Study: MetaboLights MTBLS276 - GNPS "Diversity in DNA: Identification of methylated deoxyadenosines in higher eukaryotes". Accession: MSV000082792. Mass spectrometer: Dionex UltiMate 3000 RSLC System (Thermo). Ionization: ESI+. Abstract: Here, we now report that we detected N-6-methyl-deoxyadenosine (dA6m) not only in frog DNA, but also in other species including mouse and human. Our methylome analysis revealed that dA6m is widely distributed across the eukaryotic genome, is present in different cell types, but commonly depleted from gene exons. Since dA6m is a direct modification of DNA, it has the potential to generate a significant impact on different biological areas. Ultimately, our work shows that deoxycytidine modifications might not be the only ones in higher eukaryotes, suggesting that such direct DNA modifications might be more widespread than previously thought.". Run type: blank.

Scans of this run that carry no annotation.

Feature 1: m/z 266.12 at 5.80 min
91.0542 <100>; 92.0576 <76>; 173.1367 <73>; 172.1332 <51>; 164.0497 <22>; 219.9840 <22>; 206.0334 <14>; 58.0656 <14>; 220.9813 <12>; 174.1394 <12>; 219.0918 <12>; 144.0631 <12>; 200.0759 <10>; 220.9069 <10>; 218.9827 <10>; 201.0795 <8>; 202.8959 <8>; 220.0763 <6>; 178.0383 <5>; 198.9887 <4>; 104.0705 <4>

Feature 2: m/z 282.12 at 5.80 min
258.9680 <100>; 257.9673 <79>; 234.9511 <76>; 259.9658 <66>; 218.9483 <52>; 217.9525 <49>; 235.9524 <44>; 216.9511 <42>; 236.9495 <33>; 258.9377 <32>; 84.9597 <22>; 212.0172 <20>; 178.0387 <18>; 232.9286 <15>; 240.9270 <14>; 114.9613 <14>; 195.0994 <13>; 89.0596 <5>; 160.0284 <5>; 259.8954 <5>; 144.0630 <5>; 214.9014 <4>; 276.9487 <4>; 223.0943 <4>; 242.0256 <4>; 133.0857 <3>; 236.9022 <3>; 110.0578 <3>

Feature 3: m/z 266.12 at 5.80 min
91.0542 <100>; 92.0576 <80>; 173.1368 <70>; 172.1332 <54>; 219.9843 <23>; 164.0497 <20>; 206.0337 <16>; 58.0655 <16>; 144.0631 <13>; 200.0771 <12>; 218.9836 <11>; 174.1398 <11>; 219.0916 <11>; 220.9812 <10>; 220.9053 <9>; 202.8955 <7>; 201.0793 <6>; 201.9745 <4>

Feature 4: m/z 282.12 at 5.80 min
258.9677 <100>; 257.9674 <81>; 234.9506 <77>; 217.9519 <51>; 259.9652 <51>; 235.9484 <49>; 216.9503 <41>; 218.9482 <36>; 258.9375 <33>; 236.9472 <31>; 84.9597 <24>; 232.9282 <18>; 178.0388 <17>; 240.9266 <14>; 212.0163 <11>; 195.0994 <10>; 114.9616 <7>; 160.0286 <7>; 144.0627 <6>; 214.9005 <6>; 223.0240 <5>; 89.0594 <5>; 214.9187 <4>; 198.9394 <4>; 251.1001 <4>; 133.0856 <4>; 218.9819 <4>; 250.9382 <4>
